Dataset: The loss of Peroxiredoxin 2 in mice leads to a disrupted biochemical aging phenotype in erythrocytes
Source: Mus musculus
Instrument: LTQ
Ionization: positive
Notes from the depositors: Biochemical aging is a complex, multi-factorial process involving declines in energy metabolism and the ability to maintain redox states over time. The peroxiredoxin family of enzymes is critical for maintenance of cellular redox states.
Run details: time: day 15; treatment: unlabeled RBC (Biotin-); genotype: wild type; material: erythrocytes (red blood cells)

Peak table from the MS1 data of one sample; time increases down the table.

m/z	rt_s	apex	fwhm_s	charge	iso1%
706.0	317	1.2e4	4	-	-
830.9	317	5.9e4	5	-	-
829.3	317	5.1e4	6	-	-
328.3	317	4.2e4	2	-	-
874.2	317	3.0e4	3	-	-
751.6	317	2.7e4	3	-	-
531.4	317	2.6e4	3	-	-
840.3	317	2.3e4	3	-	-
750.6	317	2.0e4	6	-	-
578.3	317	2.0e4	5	-	-
700.4	317	1.9e4	4	-	-
104.2	317	1.9e4	8	-	-
881.4	317	1.7e4	4	-	-
643.2	317	1.5e4	4	-	-
902.0	317	1.2e4	4	-	-
227.2	317	6.0e4	6	-	-
752.4	317	5.2e4	4	-	-
572.4	317	3.6e4	3	1	55
612.7	317	2.4e4	3	-	-
254.2	317	2.2e4	4	-	-
675.3	317	2.0e4	6	-	-
807.5	317	1.9e4	5	1	64
551.2	317	1.5e4	2	-	-
736.4	317	1.5e4	4	-	-
606.4	317	1.4e4	5	-	-
711.3	317	1.4e4	6	-	-
131.3	317	1.4e4	6	-	-
820.3	317	1.3e4	3	-	-
681.2	317	1.0e4	4	-	-
712.8	318	4.8e4	3	1	56
824.8	318	3.7e4	6	-	-
294.2	318	2.7e4	6	-	-
388.5	318	2.6e4	6	-	-
689.2	318	2.5e4	3	-	-
798.6	318	2.3e4	4	-	-
788.2	318	2.3e4	4	-	-
579.2	318	2.0e4	6	-	-
187.2	318	1.8e4	10	-	-
494.6	318	1.7e4	4	-	-
462.2	318	1.5e4	4	-	-
742.0	318	1.4e4	4	-	-
167.0	318	4.5e4	28	-	-
796.3	318	3.4e4	2	-	-
616.3	318	2.9e4	4	-	-
696.8	318	2.7e4	4	-	-
594.1	318	2.6e4	4	1	48
698.1	318	2.5e4	4	-	-
519.3	318	2.3e4	5	-	-
540.4	318	1.5e4	7	-	-
710.4	318	1.5e4	9	-	-
691.1	318	1.5e4	4	-	-
612.0	318	1.3e4	2	-	-
770.9	318	1.1e4	3	-	-
350.5	318	1.1e4	3	-	-
256.3	318	5.9e4	2	-	-
244.1	318	4.7e4	6	-	-
458.1	318	4.7e4	2	-	-
315.2	318	3.5e4	14	-	-
504.2	318	2.2e4	3	-	-
618.0	318	1.8e4	4	1	63
688.4	318	1.6e4	5	-	-
692.3	318	1.4e4	6	-	-
755.7	318	1.3e4	4	-	-
558.4	318	1.2e4	5	-	-
722.5	319	3.4e4	3	-	-
724.6	319	2.1e4	9	-	-
744.5	319	1.7e4	3	-	-
641.6	319	1.7e4	3	-	-
601.5	319	1.2e4	7	-	-
532.2	319	2.3e4	5	-	-
768.9	319	1.7e4	3	-	-
887.3	319	1.5e4	5	-	-
726.2	319	1.1e4	4	-	-
662.5	319	1.0e4	3	-	-
371.4	320	3.6e4	4	-	-
408.4	320	3.3e4	7	-	-
650.3	320	1.7e4	8	-	-
226.4	320	1.7e4	5	-	-
763.5	320	1.3e4	4	-	-
758.8	320	2.8e4	4	-	-
269.3	320	2.6e4	12	-	-
672.6	320	2.4e4	5	-	-
467.1	320	2.1e4	4	-	-
725.7	320	1.9e4	5	-	-
594.4	320	1.7e4	4	-	-
669.4	320	1.2e4	7	-	-
518.3	320	1.1e4	4	-	-
511.3	321	3.0e4	6	-	-
449.3	321	2.8e4	2	-	-
823.6	321	2.5e4	2	-	-
861.6	321	1.7e4	4	-	-
765.8	321	1.6e4	3	-	-
222.3	321	1.6e4	6	-	-
507.3	321	1.4e4	8	-	-
670.3	321	1.4e4	4	-	-
628.3	321	1.1e4	4	-	-
286.1	321	5.3e4	9	-	-
202.1	321	3.8e4	16	-	-
388.2	321	2.9e4	9	-	-
703.5	321	2.3e4	7	-	-
